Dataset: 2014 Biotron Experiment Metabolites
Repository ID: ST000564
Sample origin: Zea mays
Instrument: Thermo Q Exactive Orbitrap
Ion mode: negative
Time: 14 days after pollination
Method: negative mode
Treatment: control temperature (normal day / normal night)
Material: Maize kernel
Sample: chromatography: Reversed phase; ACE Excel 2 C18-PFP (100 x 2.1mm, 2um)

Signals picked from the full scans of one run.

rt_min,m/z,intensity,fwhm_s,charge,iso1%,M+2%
2.03,219.0115,1.5e6,13,-,-,-
2.03,173.0088,1.5e6,16,1,7,-
2.03,234.9836,7.7e5,17,1,8,-
2.03,129.0194,6.0e5,17,-,-,-
2.04,91.0031,6.3e6,9,-,-,-
2.07,213.0016,1.4e6,21,-,-,-
2.07,274.9720,6.9e5,22,-,-,-
2.07,191.0126,7.8e5,5,-,-,-
2.09,280.9883,1.4e6,27,-,-,-
2.10,88.9875,8.3e6,26,-,-,-
2.13,362.0507,7.2e5,16,1,12,-
2.15,161.0091,2.4e6,10,-,-,-
2.18,115.0035,5.1e6,10,1,5,-
2.18,182.9907,8.9e5,9,-,-,-
2.21,91.0031,5.7e6,5,-,-,-
2.23,112.9990,5.5e5,46,-,-,-
2.23,174.9557,2.2e6,14,1,4,2
2.23,242.9433,4.9e5,12,-,-,-
2.24,190.9287,5.4e5,13,-,-,-
2.25,180.9732,7.5e5,12,-,-,-
2.25,156.9752,6.1e5,13,-,-,-
2.26,88.9875,8.9e6,3,-,-,-
2.27,88.9875,9.6e6,2,-,-,-
2.28,133.0506,7.1e5,10,-,-,-
2.34,331.0280,1.2e6,11,1,13,-
2.35,88.9875,1.1e7,10,-,-,-
2.35,91.0032,5.9e6,7,-,-,-
2.39,236.9777,5.5e5,12,-,-,-
2.39,117.0193,9.3e7,11,1,5,1
2.39,257.0277,8.2e6,10,-,-,-
2.39,73.0288,1.8e6,11,-,-,-
2.40,279.0097,1.6e6,10,-,-,-
2.40,228.9959,1.4e6,13,1,7,-
2.41,99.0084,7.8e5,12,1,6,-
2.41,258.0309,7.8e5,9,-,-,-
2.41,300.9913,7.7e5,11,-,-,-
2.42,173.0088,1.6e6,16,-,-,-
2.42,224.9518,5.3e5,12,-,-,-
2.43,129.0194,6.7e5,17,-,-,-
2.43,91.0032,5.8e6,9,-,-,-
2.43,185.0064,3.0e6,17,1,7,-
2.45,200.9714,7.2e5,16,-,-,-
2.45,206.9887,1.5e6,21,1,6,-
2.49,88.9875,9.1e6,4,-,-,-
2.53,88.9875,9.0e6,4,-,-,-
2.61,91.0031,6.0e6,5,-,-,-
2.64,91.0031,6.0e6,2,-,-,-
2.65,88.9875,8.3e6,3,-,-,-
2.67,91.0031,6.2e6,3,-,-,-
2.69,88.9875,7.8e6,4,-,-,-
2.88,91.0031,6.1e6,7,-,-,-
2.93,88.9875,8.6e6,7,-,-,-
2.94,91.0031,6.1e6,4,-,-,-
2.97,88.9875,8.2e6,2,-,-,-
2.99,289.0672,6.8e5,17,-,-,-
3.00,243.0620,9.8e5,17,-,-,-
3.02,88.9875,7.5e6,4,-,-,-
3.03,91.0031,6.2e6,3,-,-,-
3.05,137.0354,5.8e5,14,1,7,-
3.06,91.0031,6.2e6,1,-,-,-
3.07,88.9875,7.9e6,2,-,-,-
3.11,88.9875,7.4e6,1,-,-,-
3.15,88.9875,7.6e6,3,-,-,-
3.16,112.9990,4.9e5,21,-,-,-
3.22,91.0031,6.4e6,5,-,-,-
3.25,88.9875,8.6e6,6,-,-,-
3.28,91.0031,6.3e6,7,-,-,-
3.28,88.9875,8.7e6,2,-,-,-
3.31,129.0194,1.6e6,14,-,-,-
3.31,173.0088,1.2e6,15,1,7,-
3.33,88.9875,8.5e6,4,-,-,-
3.37,175.0244,6.4e5,16,1,6,-
3.38,88.9875,1.0e7,6,-,-,-
3.46,91.0031,6.3e6,11,-,-,-
3.53,88.9875,9.8e6,5,1,2,-
3.53,248.0536,1.5e6,16,1,11,1
3.53,316.0414,5.9e5,16,-,-,-
3.54,179.0382,9.1e5,11,1,7,-
3.54,180.0663,6.8e5,14,-,-,-
3.59,88.9875,9.5e6,11,-,-,-
3.67,91.0031,6.5e6,17,-,-,-
3.72,88.9876,9.9e6,2,-,-,-
3.85,91.0031,6.2e6,1,-,-,-
3.87,91.0031,6.4e6,1,-,-,-
3.91,91.0031,6.5e6,2,-,-,-
3.99,91.0031,6.6e6,5,-,-,-
4.04,91.0031,6.3e6,1,-,-,-
4.08,88.9875,8.2e6,3,-,-,-
4.12,88.9875,8.0e6,3,-,-,-
4.16,88.9875,7.8e6,2,-,-,-
4.23,88.9875,8.0e6,4,-,-,-
4.26,91.0031,6.6e6,13,-,-,-
4.29,91.0031,6.6e6,4,-,-,-
4.31,88.9875,8.3e6,4,-,-,-
4.37,88.9875,8.0e6,3,-,-,-
4.37,91.0031,6.7e6,3,-,-,-
4.42,91.0031,6.7e6,5,-,-,-
4.50,198.9360,1.1e6,284,-,-,-
4.52,172.9370,5.2e5,283,-,-,-
4.57,88.9875,7.7e6,3,-,-,-
4.57,91.0031,6.8e6,8,-,-,-
4.66,91.0031,7.0e6,4,-,-,-
4.68,88.9875,9.7e6,3,-,-,-
4.68,91.0031,6.6e6,2,-,-,-
4.73,91.0031,6.7e6,4,-,-,-
4.74,156.9752,1.1e6,221,-,-,-
4.78,91.0031,6.8e6,2,-,-,-
4.82,110.9697,5.5e5,214,-,-,-
4.83,91.0031,6.8e6,2,-,-,-
4.91,91.0031,6.7e6,5,-,-,-
4.95,88.9875,9.4e6,3,-,-,-
4.95,91.0031,6.7e6,4,-,-,-
5.20,88.9875,1.0e7,8,-,-,-
5.25,91.0031,7.1e6,6,-,-,-
5.25,116.9828,7.5e5,230,1,4,-
5.33,88.9875,9.3e6,5,-,-,-
5.43,88.9875,9.5e6,5,1,2,-
5.48,88.9875,9.4e6,2,-,-,-
5.49,91.0031,6.9e6,2,-,-,-
5.49,200.9653,1.4e6,227,-,-,-
5.53,88.9875,1.1e7,4,-,-,-
5.56,91.0031,7.0e6,6,-,-,-
5.58,88.9875,1.0e7,4,-,-,-
5.63,91.0031,6.9e6,3,-,-,-
5.75,88.9875,8.0e6,3,-,-,-
5.82,88.9875,9.0e6,1,-,-,-
5.91,312.0943,1.5e6,9,1,12,2
5.95,96.9692,9.0e5,371,-,-,-
6.11,277.0924,6.3e5,7,1,13,-
6.37,282.0839,2.0e6,4,1,10,1
6.37,350.0714,5.9e5,4,1,13,-
6.39,91.0031,7.8e6,47,-,-,-
6.48,88.9875,1.9e6,1,-,-,-
6.50,88.9875,2.0e6,14,-,-,-
6.57,462.0663,8.1e5,4,1,15,4
6.63,536.1129,1.3e6,4,1,22,7
6.68,91.0031,7.8e6,15,-,-,-
6.68,229.0691,2.7e6,6,1,9,1
6.68,345.1530,9.4e5,4,1,15,3
6.68,297.0567,7.1e5,6,1,11,-
6.69,161.0820,1.2e7,5,1,8,1
6.74,218.1032,2.1e6,4,1,11,1
6.74,286.0907,5.1e5,4,1,6,4
6.76,91.0032,7.9e6,6,-,-,-
6.84,143.0349,1.7e6,5,1,6,-
6.84,111.0086,7.6e5,5,1,6,-
6.88,164.9569,7.3e5,301,-,-,-
6.91,377.1083,7.7e5,4,1,17,4
6.99,91.0031,8.0e6,17,-,-,-
6.99,190.9281,9.5e5,301,-,-,-
7.16,145.0505,2.5e6,4,1,6,1
7.17,323.1344,1.1e6,4,1,13,3
7.17,329.0872,5.7e5,4,1,16,-
7.24,359.0975,4.8e6,4,1,18,3
7.24,313.0929,3.8e6,4,1,16,2
7.24,381.0795,2.3e6,4,1,17,3
7.24,449.0683,6.3e5,4,1,18,-
7.28,299.0774,6.6e5,4,1,14,3
7.33,180.9732,1.8e6,293,-,-,-
7.34,248.9602,1.1e6,231,1,5,-
7.34,161.0820,6.7e5,4,1,9,-
7.43,154.9740,5.7e5,304,-,-,-
7.44,342.0870,1.8e6,5,1,12,5
7.44,146.9386,5.2e5,303,-,-,-
7.45,310.9307,4.9e5,225,-,-,-
7.45,174.9558,4.4e6,299,-,-,-
7.46,242.9434,1.3e6,237,1,5,2
7.47,112.9855,1.3e7,299,1,2,-
7.52,243.0484,6.5e5,3,1,9,-
7.53,372.0934,9.4e5,4,1,17,3
7.53,329.0871,6.3e5,3,1,17,3
7.54,91.0031,8.4e6,30,-,-,-
7.55,504.0732,8.8e5,9,-,-,-
7.55,414.1031,8.2e5,3,1,20,4
7.55,482.0922,5.3e5,2,1,20,4
7.55,498.0570,6.6e5,8,1,21,-
7.56,404.0742,1.0e6,6,1,17,30
7.57,175.0612,1.0e7,3,1,8,1
7.57,544.1664,7.9e5,3,1,29,9
7.58,315.0723,1.4e6,5,1,15,3
7.58,759.1849,6.7e6,5,1,35,10
7.58,466.0756,9.5e5,6,1,18,5
7.58,353.0874,5.3e5,4,1,17,-
7.59,368.0990,7.9e7,6,1,18,3
7.59,737.2044,1.8e7,3,1,36,10
7.61,91.0031,8.3e6,2,-,-,-
7.61,436.0859,7.8e6,8,1,19,-
7.64,458.0673,6.7e5,9,1,20,5
7.67,359.0981,1.4e6,5,1,16,3
7.68,91.0032,8.3e6,1,-,-,-
7.69,299.0774,1.2e6,4,1,15,2
7.72,271.0698,7.2e5,4,1,12,-
7.72,274.0887,5.3e5,4,1,13,-
7.78,91.0031,8.4e6,4,-,-,-
7.82,91.0031,8.5e6,3,-,-,-
7.83,450.1012,1.5e6,4,1,19,-
7.83,372.0846,5.0e5,4,1,16,29
7.84,382.1135,8.7e6,4,1,19,3
7.84,336.1085,1.3e6,4,1,17,3
7.85,544.1660,2.2e7,4,1,28,6
7.85,612.1556,4.5e6,4,1,26,7
7.85,498.1628,2.5e6,4,1,23,5
7.85,680.1407,1.0e6,5,1,26,8
7.85,534.1381,9.7e5,4,1,25,29
7.87,91.0031,8.7e6,2,-,-,-
7.88,361.1132,1.8e6,4,1,17,3
7.88,175.0974,7.9e5,5,1,8,-
7.90,514.1560,6.7e6,4,1,23,5
7.90,582.1437,1.5e6,5,1,27,6
7.90,468.1503,5.7e5,5,1,25,5
7.92,337.0925,8.6e5,5,1,15,-
7.95,305.0777,9.4e5,5,1,15,2
7.97,352.1031,9.3e5,5,1,18,2
8.01,206.0457,1.6e7,5,1,12,1
8.01,274.0327,2.3e6,5,1,13,2
8.01,342.0208,5.8e5,5,1,12,-
8.11,367.1029,5.1e6,5,1,18,3
8.11,435.0900,9.0e5,3,1,18,4
8.14,514.1561,2.8e7,4,1,24,5
8.14,582.1437,5.3e6,5,1,26,6
8.14,504.1281,1.3e6,5,1,27,32
8.14,650.1313,1.0e6,5,1,29,9
8.15,468.1501,6.8e6,5,1,23,4
8.16,91.0031,8.9e6,3,-,-,-
8.16,397.1141,5.6e5,4,1,22,-
8.17,91.0031,8.7e6,2,-,-,-
8.18,544.1657,7.5e6,4,1,26,7
8.18,612.1555,1.5e6,5,1,27,7
8.19,356.0988,5.4e5,4,1,19,3
8.21,382.1134,7.7e6,5,1,19,3
8.21,336.1085,1.3e6,5,1,18,3
8.21,450.1012,9.9e5,5,1,22,4
8.27,453.1005,7.1e5,4,1,22,6
8.27,385.1136,5.3e6,5,1,20,-
8.28,307.1401,1.0e6,5,1,15,2
8.29,508.0680,6.8e5,5,1,20,6
8.29,418.0982,6.7e6,5,1,18,4
8.29,372.0935,5.6e6,5,1,18,3
8.29,440.0800,2.7e6,5,1,19,4
8.30,91.0031,8.7e6,5,-,-,-
8.31,514.1561,1.4e7,5,1,24,5
8.31,504.1273,6.1e5,5,1,31,33
8.31,582.1437,2.7e6,5,1,25,5
8.45,158.9785,7.3e5,81,-,-,-
8.50,164.9569,7.2e5,212,-,-,-
8.55,190.0509,2.6e7,4,1,11,-
8.55,258.0379,3.4e6,5,1,12,1
8.55,280.0203,1.0e6,5,1,13,-
8.55,326.0255,9.0e5,5,1,12,2
8.55,96.9692,8.7e5,99,-,-,-
8.55,146.0611,6.5e5,4,1,11,-
8.59,382.1135,1.3e6,10,1,19,3
8.59,367.1030,7.4e5,5,1,18,3
8.60,544.1659,7.7e5,5,1,25,7
8.67,173.0816,1.4e6,5,1,8,-
8.71,385.1138,9.8e5,4,1,17,-
8.84,289.0823,9.2e5,5,1,16,2
8.93,557.1405,7.4e5,6,1,27,6
8.95,220.0615,5.1e6,5,1,12,1
8.96,91.0031,9.2e6,36,-,-,-
9.04,174.9558,5.0e6,272,-,-,-
9.05,242.9434,1.5e6,265,-,-,-
9.05,190.9281,8.9e5,224,-,-,-
9.05,310.9309,5.9e5,209,-,-,-
9.12,343.1396,5.1e5,5,1,17,3
9.21,373.1869,6.5e5,4,1,21,3
9.28,223.0612,6.5e5,6,1,13,-
9.32,96.9692,7.8e5,232,-,-,-
9.33,187.0975,2.8e6,5,1,10,1
9.33,209.0791,7.3e5,5,1,12,-
9.51,91.0031,8.9e6,9,-,-,-
9.60,343.1758,6.4e6,4,1,19,2
9.60,389.1815,2.5e6,4,1,21,3
9.60,411.1636,2.1e6,4,1,17,3
9.60,479.1512,6.0e5,4,1,20,3
10.00,91.0031,9.3e6,30,-,-,-
10.05,182.9884,1.2e6,43,-,-,-
10.23,294.9820,6.9e5,7,1,8,-
10.23,230.9858,5.4e5,7,-,-,-
10.27,524.2463,1.1e6,4,1,27,6
10.27,456.2595,5.2e6,4,1,25,4
10.31,91.0031,9.0e6,20,-,-,-
10.38,196.0248,9.0e5,9,-,-,-
10.41,539.1675,7.4e5,5,1,28,6
10.64,329.2330,7.6e5,6,1,21,3
10.64,181.0870,5.6e5,5,1,12,-
10.68,242.1759,1.0e6,4,1,13,-
10.83,91.0031,9.2e6,25,-,-,-
10.84,180.9728,2.3e6,399,-,-,-
10.91,324.2171,1.9e6,4,1,20,3
10.97,344.9783,6.3e5,7,-,-,-
11.18,329.2330,7.7e5,6,1,20,2
11.23,179.0712,1.1e6,5,1,10,-
11.28,102.9565,5.9e5,301,-,-,-
11.29,213.0150,1.9e6,7,1,7,1
11.53,248.9602,1.8e6,506,-,-,-
11.76,91.0031,9.1e6,101,-,-,-
11.77,329.2329,7.6e5,6,1,19,2
11.84,681.4208,1.2e6,4,1,43,11
11.91,316.9479,7.8e5,504,-,-,-
11.93,164.9569,5.2e5,92,-,-,-
12.21,293.1754,3.6e6,5,1,19,2
12.21,361.1625,6.8e5,5,1,24,3
12.43,595.2882,3.1e6,4,1,31,7
12.45,407.0411,3.2e6,7,1,18,6
12.59,595.2882,2.7e6,4,1,31,7
12.71,239.1290,5.9e5,5,1,15,-
12.78,91.0031,8.7e6,7,-,-,-
12.80,265.1476,9.0e6,7,1,13,5
12.80,333.1347,1.0e6,6,1,16,5
12.83,723.3815,7.5e5,4,1,40,11
12.86,112.9854,1.9e7,531,1,2,-
12.86,293.1753,1.1e7,4,1,18,2
12.86,269.1309,1.3e6,14,1,16,1
12.86,361.1637,1.0e6,4,1,22,3
12.89,315.2542,1.8e6,4,1,21,2
13.00,476.2785,2.9e6,4,1,26,4
13.00,544.2648,5.2e5,4,1,29,5
13.01,91.0031,8.7e6,9,-,-,-
13.02,723.3814,7.4e5,4,1,37,11
13.05,507.2731,2.2e6,5,1,25,5
13.07,315.2541,1.6e6,5,1,19,2
13.14,91.0031,8.5e6,15,1,2,-
13.16,476.2790,9.0e6,4,1,26,4
13.16,544.2648,1.5e6,4,1,28,5
13.22,309.1738,2.4e6,5,1,17,-
13.28,224.0926,2.8e6,5,1,12,1
13.35,564.3313,1.2e7,6,1,31,6
13.35,632.3180,2.0e6,7,1,31,7
13.35,700.3045,6.2e5,7,1,30,8
13.36,179.0558,6.5e5,432,1,8,-
13.38,353.2003,1.2e6,4,1,19,5
13.39,194.0818,7.5e6,5,1,11,-
13.40,91.0031,8.8e6,2,-,-,-
13.47,397.2267,6.7e5,4,1,19,3
13.47,91.0031,8.0e6,4,-,-,-
13.52,91.0031,7.8e6,4,-,-,-
13.55,311.1680,7.4e5,11,-,-,-
13.57,452.2783,3.3e6,5,1,24,3
13.58,520.2643,5.3e5,5,1,28,6
13.62,483.2734,2.1e6,7,1,26,-
13.63,91.0031,7.8e6,6,-,-,-
13.65,277.1437,7.3e5,5,1,18,-
13.67,91.0031,8.2e6,12,-,-,-
13.68,561.3268,7.0e5,4,1,30,8
13.69,229.0090,1.1e6,5,1,8,-
13.71,433.2361,1.8e6,13,1,25,-
13.84,540.3298,5.2e6,7,1,27,6
13.84,608.3169,9.0e5,7,1,30,6
13.84,561.3267,6.4e5,5,1,32,7
13.88,409.0366,2.8e6,8,1,19,6
13.90,91.0031,8.1e6,5,-,-,-
13.90,293.1788,4.1e6,6,1,15,4
13.98,91.0031,7.7e6,2,-,-,-
14.05,566.3458,6.3e5,7,1,32,6
14.07,91.0031,7.7e6,8,-,-,-
14.09,221.1547,4.5e6,5,1,16,1
14.12,325.1838,8.7e5,12,1,20,5
14.14,91.0031,7.5e6,3,-,-,-
14.29,91.0031,7.5e6,9,-,-,-
14.30,337.2054,9.1e5,5,1,17,-
14.31,425.1057,1.4e6,6,1,31,9
14.32,233.1544,6.7e5,5,1,16,-
14.32,339.1991,6.2e5,20,-,-,-
14.38,91.0031,7.6e6,12,-,-,-
14.42,161.0455,7.8e5,453,-,-,-
14.45,381.2311,5.5e5,5,1,18,4
14.55,91.0031,6.9e6,1,-,-,-
14.57,91.0031,7.2e6,8,-,-,-
14.72,91.0031,7.1e6,5,-,-,-
14.72,295.2271,9.2e5,6,1,20,-
14.74,447.2521,1.2e6,24,1,26,-
14.82,91.0031,6.9e6,5,-,-,-
14.85,91.0031,7.0e6,5,-,-,-
14.96,311.2017,9.6e5,5,1,22,3
14.97,91.0031,6.7e6,4,-,-,-
15.04,91.0031,6.7e6,5,-,-,-
15.08,91.0031,6.6e6,3,-,-,-
15.09,833.5166,8.1e5,59,1,52,-
15.10,714.5086,1.7e6,45,1,44,11
15.14,91.0031,6.6e6,3,-,-,-
15.18,91.0031,6.5e6,5,-,-,-
15.26,91.0031,6.5e6,7,-,-,-
15.34,250.1445,8.2e5,5,1,16,-
15.35,91.0031,6.5e6,3,-,-,-
15.36,91.0031,6.3e6,1,-,-,-
15.40,961.6097,3.4e6,28,1,57,19
15.41,91.0031,6.2e6,3,-,-,-
15.46,91.0031,6.3e6,4,-,-,-
15.51,91.0031,6.3e6,5,-,-,-
15.69,91.0031,6.4e6,10,-,-,-
15.69,987.6237,6.0e5,27,-,-,-
15.75,91.0031,6.2e6,6,-,-,-
15.79,91.0032,5.6e6,2,-,-,-
15.92,91.0031,6.0e6,2,-,-,-
15.94,91.0031,6.1e6,7,-,-,-
15.99,823.5577,3.0e6,27,1,51,14
16.10,91.0031,5.9e6,6,-,-,-
16.13,91.0031,5.8e6,3,-,-,-
16.20,91.0031,5.9e6,11,-,-,-
